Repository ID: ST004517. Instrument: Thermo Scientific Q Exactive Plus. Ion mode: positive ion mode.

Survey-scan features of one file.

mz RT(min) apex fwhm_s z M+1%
215.1392 1.75 1.5e6 7 1 10
254.1598 1.78 6.4e5 28 - -
606.2237 1.78 1.2e6 7 1 23
205.0707 1.78 1.1e6 10 - -
196.1543 1.83 3.9e6 7 1 8
168.1231 1.83 1.5e6 8 1 6
210.1336 1.86 8.0e5 7 1 7
153.0408 1.92 1.5e6 7 1 5
203.1391 1.95 1.4e6 7 1 9
275.1237 1.95 9.3e5 7 1 12
89.0597 1.96 1.6e6 5 - -
100.0757 2.05 4.5e6 25 - -
89.0791 2.07 2.9e6 11 1 2
204.0867 2.07 7.5e5 8 1 9
286.1398 2.08 8.0e5 12 1 13
100.1120 2.27 5.8e5 87 - -
606.2236 2.30 1.2e6 8 1 25
217.1547 2.31 1.2e6 8 1 10
173.1285 2.34 1.6e6 11 1 9
89.0598 2.36 1.6e6 17 - -
127.0501 2.38 1.7e6 10 - -
100.0733 2.39 3.7e6 3 - -
103.0541 2.39 1.2e6 4 - -
100.0715 2.39 8.5e5 13 - -
167.0564 2.40 1.4e6 11 1 7
113.9637 2.42 1.5e6 106 1 3
100.0723 2.45 1.7e6 8 - -
127.0501 2.47 2.6e6 6 - -
285.1443 2.47 2.5e6 9 1 15
89.0597 2.47 1.4e6 6 - -
162.0550 2.47 7.4e5 9 1 9
121.0840 2.49 4.5e6 6 - -
279.1008 2.49 3.9e6 7 1 8
103.0541 2.49 3.7e6 6 - -
215.1391 2.50 3.5e6 33 - -
89.0597 2.51 1.9e6 14 - -
105.0698 2.51 6.5e5 43 - -
166.0786 2.54 1.1e6 10 - -
91.0541 2.54 7.5e5 11 - -
100.0720 2.58 2.7e6 8 1 6
145.1335 2.60 1.1e6 23 - -
120.0761 2.60 7.0e5 7 - -
101.0727 2.61 1.4e6 13 - -
118.0862 2.62 3.7e6 51 - -
265.1545 2.62 9.5e5 10 1 16
408.1761 2.62 7.8e5 8 1 31
243.0975 2.62 7.3e5 10 1 12
265.0793 2.63 7.6e5 9 1 13
89.0598 2.65 1.5e6 32 - -
91.0541 2.65 1.2e6 7 - -
88.0758 2.67 2.8e6 26 - -
166.0745 2.67 5.3e5 5 - -
149.0598 2.70 2.2e6 9 1 11
107.0491 2.70 2.1e6 11 1 7
167.0836 2.70 1.1e6 10 - -
331.1650 2.70 1.1e6 6 1 23
158.9615 2.70 8.5e5 295 - -
139.9822 2.70 5.5e5 232 - -
131.0491 2.71 3.5e6 9 1 9
101.0790 2.73 2.4e6 8 - -
98.5121 2.75 2.6e6 195 - -
219.1339 2.75 7.2e5 9 1 10
328.1390 2.75 5.9e5 15 - -
254.1599 2.84 1.7e6 13 - -
191.0914 2.84 1.1e6 10 1 8
255.1452 2.88 1.5e6 13 1 11
238.1187 2.88 1.1e6 12 1 11
246.1450 2.93 5.9e5 8 1 10
203.1392 3.00 9.9e5 8 1 9
160.0970 3.05 7.0e5 10 1 8
113.9638 3.10 1.3e6 6 - -
227.1028 3.20 1.1e6 10 1 12
233.1497 3.20 5.8e5 8 1 11
143.1180 3.21 7.9e5 7 1 6
219.1342 3.21 6.4e5 8 1 8
88.0758 3.22 2.3e6 11 - -
89.0598 3.22 1.5e6 6 - -
205.0973 3.22 1.5e6 75 - -
188.0707 3.29 8.9e5 69 - -
113.9638 3.35 1.3e6 22 - -
261.1446 3.36 3.0e6 8 1 11
243.1341 3.36 1.0e6 8 1 10
212.1494 3.38 9.7e5 11 1 9
260.1607 3.46 1.4e6 8 1 11
209.1021 3.51 2.1e6 9 1 8
254.1599 3.52 4.7e6 8 1 10
88.0758 3.53 2.3e6 7 - -
331.1976 3.57 9.1e5 8 1 15
91.0390 3.62 6.3e5 14 - -
203.1392 3.63 1.6e6 7 1 9
189.1234 3.68 3.9e6 6 1 8
274.1761 3.68 5.8e5 8 1 13
233.1497 3.71 6.0e5 7 1 10
89.0598 3.72 1.3e6 13 - -
229.1549 3.78 2.2e6 7 1 12
88.0758 3.82 2.5e6 4 - -
374.2035 3.84 6.6e5 6 1 16
105.0699 3.87 4.2e6 8 - -
208.0606 3.90 1.1e6 6 1 11
261.1447 3.91 1.3e6 6 1 11
279.1341 3.94 4.5e6 7 1 15
113.9638 3.94 1.2e6 9 - -
89.0598 3.95 1.2e6 5 - -
100.0757 3.96 4.1e6 3 - -
88.0758 4.00 2.6e6 11 - -
146.0602 4.03 6.6e5 5 1 8
100.0757 4.04 3.9e6 5 - -
359.0908 4.04 7.0e5 11 1 15
231.1706 4.06 9.6e5 6 1 9
255.1342 4.09 8.5e5 5 1 12
237.1236 4.09 5.7e5 5 - -
88.0759 4.10 2.6e6 7 - -
89.0599 4.10 1.1e6 10 - -
113.9639 4.14 1.1e6 5 - -
127.0390 4.17 2.5e6 19 1 6
100.0757 4.19 3.6e6 3 - -
88.0758 4.19 2.7e6 6 - -
238.1287 4.22 6.4e5 5 1 9
227.1756 4.29 5.4e5 7 1 11
100.0757 4.33 3.5e6 27 - -
235.1177 4.33 3.1e6 4 1 10
88.0758 4.33 2.9e6 10 - -
270.1547 4.33 2.7e6 7 1 11
231.1705 4.41 3.0e6 6 1 10
89.0598 4.42 1.3e6 13 - -
261.1445 4.48 2.5e6 4 1 12
261.1311 4.48 9.9e5 5 - -
133.0860 4.48 6.6e5 5 - -
282.1912 4.48 5.5e5 4 1 14
223.1079 4.49 1.2e6 4 - -
206.0448 4.51 7.6e5 4 1 15
146.0600 4.52 2.1e6 4 1 7
409.1868 4.53 4.7e6 4 1 25
159.0917 4.53 1.9e6 4 - -
144.0808 4.53 1.7e6 22 1 10
118.0651 4.53 1.3e6 5 1 8
132.0807 4.53 1.1e6 5 - -
130.0650 4.53 9.5e5 6 - -
206.0950 4.53 6.4e5 4 - -
227.0792 4.53 5.8e5 6 1 13
275.1101 4.54 1.4e6 4 1 10
224.1117 4.54 7.1e5 5 2 25
332.1815 4.55 6.8e5 4 1 18
274.1760 4.55 5.9e5 4 1 14
88.0758 4.58 3.0e6 15 - -
116.0706 4.58 1.3e6 14 1 5
237.1234 4.60 7.9e5 4 1 14
209.1385 4.64 3.3e6 7 1 9
316.1968 4.64 1.3e6 10 1 12
162.0551 4.64 1.2e6 7 1 8
312.1654 4.64 9.4e5 4 1 14
284.1342 4.64 6.7e5 4 - -
254.1963 4.65 2.2e6 7 1 12
139.1231 4.67 1.1e6 4 1 7
122.0965 4.67 1.1e6 5 1 8
183.1130 4.67 8.8e5 4 1 9
281.1135 4.68 1.7e6 4 1 15
113.9639 4.68 1.0e6 9 - -
255.0979 4.68 6.8e5 3 - -
326.0379 4.69 1.1e6 4 1 8
160.0971 4.70 1.4e6 5 1 7
261.1448 4.72 2.9e6 4 1 11
187.1443 4.73 5.5e5 5 1 8
88.0759 4.74 3.0e6 7 - -
295.1291 4.75 1.0e6 4 1 14
192.0690 4.75 9.9e5 4 1 7
249.1236 4.78 1.1e6 4 1 13
281.1862 4.79 5.9e5 4 1 17
207.1494 4.82 2.7e6 4 1 11
231.1706 4.82 1.9e6 4 1 10
356.1915 4.84 5.3e5 7 1 16
234.1338 4.87 1.8e6 4 1 10
268.1756 4.87 1.6e6 5 1 11
240.1443 4.87 9.0e5 5 1 9
190.0499 4.88 1.2e6 5 1 10
113.9639 4.90 9.9e5 12 - -
201.1597 4.91 1.1e6 4 1 10
279.1440 4.95 1.7e6 3 1 11
338.1236 4.99 1.9e6 4 1 17
355.1501 4.99 1.7e6 4 1 17
388.1391 4.99 1.4e6 4 1 20
130.0651 4.99 5.4e5 5 - -
295.1155 5.01 5.9e5 4 - -
88.0758 5.02 3.3e6 23 - -
223.1178 5.04 1.9e6 4 1 11
305.1572 5.04 9.6e5 5 1 13
263.1389 5.04 6.0e5 4 1 21
360.2229 5.12 1.5e6 9 1 15
89.0598 5.12 1.4e6 26 - -
297.1546 5.14 4.1e6 4 1 13
113.9639 5.14 9.4e5 11 - -
265.1549 5.14 8.0e5 5 1 16
319.1366 5.14 6.3e5 4 - -
295.1290 5.16 2.1e6 4 1 14
254.1236 5.16 1.1e6 4 1 9
282.1550 5.18 1.7e6 4 1 12
328.1603 5.24 1.1e6 3 1 14
356.1915 5.24 8.6e5 4 1 16
253.1647 5.25 4.8e6 6 1 12
298.2226 5.25 2.7e6 6 1 13
270.1913 5.25 2.3e6 5 1 12
88.0758 5.30 3.3e6 22 - -
245.1862 5.30 1.8e6 4 1 12
113.9639 5.30 9.2e5 5 - -
190.0499 5.33 4.3e6 4 1 9
230.0426 5.33 3.5e6 4 1 12
118.0863 5.33 2.9e6 349 - -
437.0955 5.33 1.4e6 3 1 22
269.1134 5.33 6.4e5 4 - -
253.1185 5.33 6.2e5 4 - -
262.1189 5.35 5.7e5 4 1 13
221.1651 5.40 2.6e6 4 1 13
295.1655 5.42 2.5e6 3 1 16
217.0975 5.43 9.5e5 4 1 13
323.1703 5.43 8.9e5 4 1 16
89.0598 5.47 1.0e6 22 - -
223.1542 5.47 5.6e5 13 1 11
349.1834 5.49 1.3e6 3 1 17
407.2389 5.52 2.3e6 9 1 20
404.2491 5.52 1.3e6 10 1 17
307.1765 5.52 6.1e5 3 1 17
113.9639 5.53 9.4e5 12 - -
346.1975 5.55 5.8e5 3 1 17
263.1393 5.55 4.0e6 32 1 14
284.1705 5.55 3.7e6 4 1 11
312.2018 5.55 1.7e6 5 1 13
267.1440 5.55 1.2e6 4 1 12
239.1491 5.55 7.1e5 10 1 11
265.1549 5.55 5.4e5 4 1 21
386.2384 5.59 4.1e6 4 1 18
341.1808 5.59 2.8e6 3 1 15
245.1862 5.59 2.2e6 4 1 11
113.9639 5.59 9.6e5 7 - -
338.1236 5.60 1.6e6 5 1 19
355.1502 5.61 8.0e5 4 1 18
296.2147 5.65 4.4e6 3 2 31
225.1237 5.65 1.4e6 4 1 14
591.4218 5.65 6.6e5 3 1 33
88.0758 5.66 3.1e6 12 - -
393.1518 5.69 6.9e5 4 1 18
238.2016 5.69 6.5e5 5 1 10
158.0967 5.70 1.6e6 5 1 12
318.1914 5.70 1.0e6 4 1 14
214.0864 5.70 1.0e6 4 1 14
372.1867 5.70 8.3e5 3 1 13
400.2180 5.70 5.3e5 4 1 21
297.1911 5.73 2.2e6 6 1 13
342.2489 5.73 1.9e6 6 1 17
543.2666 5.73 1.2e6 4 2 63
252.1233 5.76 7.0e5 4 1 12
359.2291 5.77 5.3e5 4 - -
338.1237 5.78 1.3e6 4 1 16
355.1503 5.78 8.9e5 4 1 15
113.9639 5.82 9.6e5 25 - -
298.1500 5.83 1.8e6 4 1 10
367.1967 5.83 9.9e5 4 1 17
326.1813 5.83 6.9e5 4 - -
193.1436 5.84 9.5e5 5 1 8
238.2015 5.84 7.1e5 10 1 11
88.0758 5.86 3.3e6 15 - -
89.0598 5.86 9.3e5 18 - -
393.2095 5.86 8.2e5 4 1 17
448.2755 5.88 1.1e6 9 1 23
174.1127 5.89 1.4e6 5 1 6
506.1920 5.90 3.1e6 3 1 29
340.2597 5.90 6.6e5 5 1 19
377.1457 5.92 1.8e6 3 1 15
495.2966 5.95 1.0e6 6 1 29
416.2129 5.96 7.6e5 16 1 18
303.1917 5.96 5.7e5 4 1 14
385.2070 5.98 1.8e6 4 1 17
430.2650 5.99 3.8e6 4 1 19
269.1749 6.00 2.6e6 4 1 15
158.0966 6.00 5.5e5 5 1 9
245.1862 6.02 3.4e6 4 1 13
342.1768 6.04 6.9e5 8 1 13
356.2281 6.07 1.4e6 5 1 16
314.2176 6.07 7.4e5 4 1 14
289.1186 6.07 5.8e5 4 1 17
366.2027 6.07 5.2e5 4 - -
311.1703 6.08 1.1e6 4 1 13
267.1805 6.08 8.7e5 11 1 13
296.1707 6.10 1.0e6 3 1 16
358.2437 6.11 4.2e6 6 1 16
386.2750 6.11 6.4e5 5 1 21
88.0758 6.12 3.2e6 9 - -
282.1338 6.12 1.6e6 3 1 15
84.0810 6.12 9.6e5 69 - -
341.2173 6.12 8.8e5 6 1 16
89.0598 6.13 7.9e5 60 - -
298.1862 6.13 7.5e5 4 1 14
342.1697 6.14 8.0e5 3 - -
492.3016 6.17 1.1e6 8 1 23
411.2226 6.18 7.7e5 3 1 23
88.0758 6.19 3.1e6 5 - -
202.1389 6.19 5.3e5 3 2 23
302.1502 6.20 2.7e6 9 1 17
437.2357 6.20 1.2e6 3 1 19
279.1705 6.20 7.5e5 4 1 16
414.0487 6.22 8.2e5 4 1 15
193.1225 6.23 1.2e6 3 1 11
211.1331 6.23 8.3e5 3 1 11
174.1127 6.27 1.1e6 4 1 8
128.1071 6.27 8.3e5 7 1 7
460.2390 6.31 9.0e5 15 - -
474.2911 6.32 3.2e6 3 1 22
429.2334 6.32 1.6e6 4 1 19
323.1605 6.32 1.5e6 5 1 18
342.1763 6.35 2.1e6 3 1 14
370.2075 6.35 6.5e5 5 1 14
174.0552 6.38 1.1e6 4 1 10
214.0477 6.38 1.1e6 4 1 11
184.0970 6.39 5.9e5 8 - -
232.1546 6.41 1.6e6 4 1 10
216.1145 6.43 5.6e5 4 2 22
402.2699 6.45 3.4e6 5 1 17
536.3276 6.45 9.3e5 9 1 27
385.2433 6.45 5.7e5 5 1 17
358.2437 6.46 8.8e5 4 1 15
481.2619 6.48 1.2e6 4 1 22
113.9638 6.48 1.0e6 19 - -
386.2022 6.48 7.6e5 14 1 15
455.2487 6.48 6.9e5 4 - -
355.1964 6.50 1.4e6 4 1 15
209.1174 6.50 1.3e6 7 1 12
400.2543 6.50 1.0e6 4 1 18
328.2332 6.50 8.2e5 11 - -
312.2018 6.50 7.8e5 4 1 16
207.0654 6.50 5.2e5 4 - -
174.1127 6.53 2.7e6 4 1 8
86.0966 6.53 7.8e5 14 - -
128.1071 6.53 6.0e5 7 - -
227.1281 6.56 2.7e6 4 1 12
342.2125 6.57 9.0e5 5 1 15
305.1610 6.60 5.5e5 4 - -
518.3172 6.61 2.3e6 3 1 24
473.2595 6.61 1.4e6 8 1 24
504.2651 6.61 1.0e6 14 1 22
346.2338 6.69 6.3e5 4 1 19
580.3541 6.70 7.9e5 9 1 28
279.1706 6.71 3.2e6 4 1 15
316.2233 6.71 8.2e5 4 1 16
427.2917 6.73 8.1e5 3 1 21
453.3437 6.73 6.3e5 4 1 23
446.2959 6.74 2.2e6 5 1 21
548.3636 6.75 3.5e6 5 1 28
88.0758 6.75 3.1e6 16 - -
84.0810 6.75 1.1e6 52 - -
525.2879 6.75 6.7e5 4 1 25
499.2747 6.75 5.9e5 4 1 24
494.7870 6.78 7.8e5 4 2 50
402.2699 6.80 5.9e5 5 1 18
165.0549 6.81 2.1e6 5 1 10
147.0442 6.81 1.4e6 5 1 9
372.2594 6.84 9.2e5 11 1 17
399.2226 6.85 1.3e6 3 1 17
444.2805 6.85 7.8e5 4 1 20
517.2855 6.88 1.4e6 8 1 24
562.3434 6.88 1.1e6 11 1 27
548.2911 6.88 1.1e6 13 1 25
182.0813 6.90 1.4e6 6 1 9
164.0707 6.90 8.9e5 7 1 9
624.3801 6.91 6.7e5 9 1 29
281.1961 6.91 6.2e5 10 1 12
88.0758 6.93 3.2e6 12 - -
430.2284 6.93 6.7e5 13 1 21
386.2384 6.95 7.8e5 5 1 16
312.1654 6.95 5.5e5 4 1 13
592.3898 7.00 3.5e6 4 1 29
569.3141 7.00 9.1e5 4 1 27
274.1700 7.00 5.3e5 4 2 28
490.3220 7.01 1.7e6 5 1 25
227.0915 7.02 3.3e6 4 1 12
167.0704 7.02 6.7e5 4 - -
111.0805 7.04 9.9e5 6 1 7
446.2961 7.11 6.3e5 4 1 23
222.0763 7.12 1.8e6 5 1 11
561.3118 7.12 1.2e6 8 1 24
606.3693 7.12 8.9e5 11 1 30
89.0598 7.12 6.2e5 6 - -
208.0970 7.14 1.7e6 4 1 11
592.3176 7.14 1.1e6 11 1 24
120.0808 7.14 9.9e5 4 1 9
416.2855 7.16 7.0e5 7 1 17
443.2489 7.17 1.2e6 4 1 21
235.1080 7.17 1.1e6 4 1 14
488.3066 7.17 6.9e5 3 1 22
474.2545 7.18 7.0e5 12 1 23
313.2096 7.21 4.5e6 3 2 27
217.1223 7.22 3.4e6 4 2 19
636.4162 7.22 3.2e6 4 1 32
312.2170 7.22 1.9e6 4 1 17
433.2367 7.22 1.3e6 4 1 22
613.3403 7.22 8.4e5 4 1 27
193.0496 7.22 8.0e5 4 1 12
255.0865 7.22 5.8e5 4 - -
534.3482 7.26 1.3e6 4 1 28
430.2649 7.27 7.1e5 5 1 19
195.0653 7.28 4.7e6 5 1 10
177.0548 7.28 2.8e6 5 1 11
